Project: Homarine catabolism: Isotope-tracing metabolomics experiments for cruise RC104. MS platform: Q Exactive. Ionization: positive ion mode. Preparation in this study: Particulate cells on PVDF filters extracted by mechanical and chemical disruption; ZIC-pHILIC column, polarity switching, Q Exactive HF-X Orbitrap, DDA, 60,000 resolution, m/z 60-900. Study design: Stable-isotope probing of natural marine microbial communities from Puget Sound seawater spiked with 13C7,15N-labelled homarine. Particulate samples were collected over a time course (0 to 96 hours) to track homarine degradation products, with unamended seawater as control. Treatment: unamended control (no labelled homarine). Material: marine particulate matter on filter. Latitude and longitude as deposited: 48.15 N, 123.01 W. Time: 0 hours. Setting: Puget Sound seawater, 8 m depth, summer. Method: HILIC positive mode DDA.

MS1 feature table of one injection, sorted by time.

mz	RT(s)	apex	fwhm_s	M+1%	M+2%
353.9808	933	6.9e3	10	-	-
498.9499	934	1.1e4	72	-	-
142.0479	935	1.5e4	22	-	-
219.0472	935	7.4e3	24	-	-
101.0794	935	6.4e3	19	-	-
158.1539	937	7.7e3	70	-	-
83.0176	937	7.6e3	24	-	-
319.1145	938	9.7e3	22	-	-
106.0378	938	8.3e3	76	-	-
165.0507	938	7.6e3	54	-	-
415.9809	940	7.9e3	7	-	-
226.0530	940	6.4e3	18	-	-
503.9108	941	9.8e3	41	-	-
242.9955	942	1.0e4	44	-	-
112.0997	942	9.4e3	78	-	-
229.1989	942	9.1e3	39	-	-
175.1228	942	7.8e3	8	-	-
145.0276	942	7.1e3	18	-	-
498.9142	944	8.8e3	24	-	-
150.0266	944	7.6e3	50	-	-
169.0469	944	7.3e3	40	-	-
181.0476	945	2.7e4	508	-	-
137.9801	945	1.4e4	33	-	-
105.0742	945	9.0e3	31	-	-
104.0306	945	8.3e3	22	-	-
142.1226	946	7.9e3	21	-	-
167.0126	948	8.2e3	28	-	-
74.5311	948	7.8e3	12	-	-
286.9853	948	6.8e3	7	-	-
123.0157	949	6.8e3	7	-	-
156.9825	951	2.2e4	63	-	-
418.9515	951	9.1e3	31	-	-
123.0549	951	7.6e3	9	-	-
309.9535	951	7.2e3	11	-	-
245.9682	951	6.9e3	17	-	-
203.1502	952	1.2e4	25	-	-
123.0654	952	1.0e4	96	-	-
240.9854	952	8.9e3	46	-	-
178.1225	952	8.7e3	38	-	-
268.9769	952	8.4e3	37	-	-
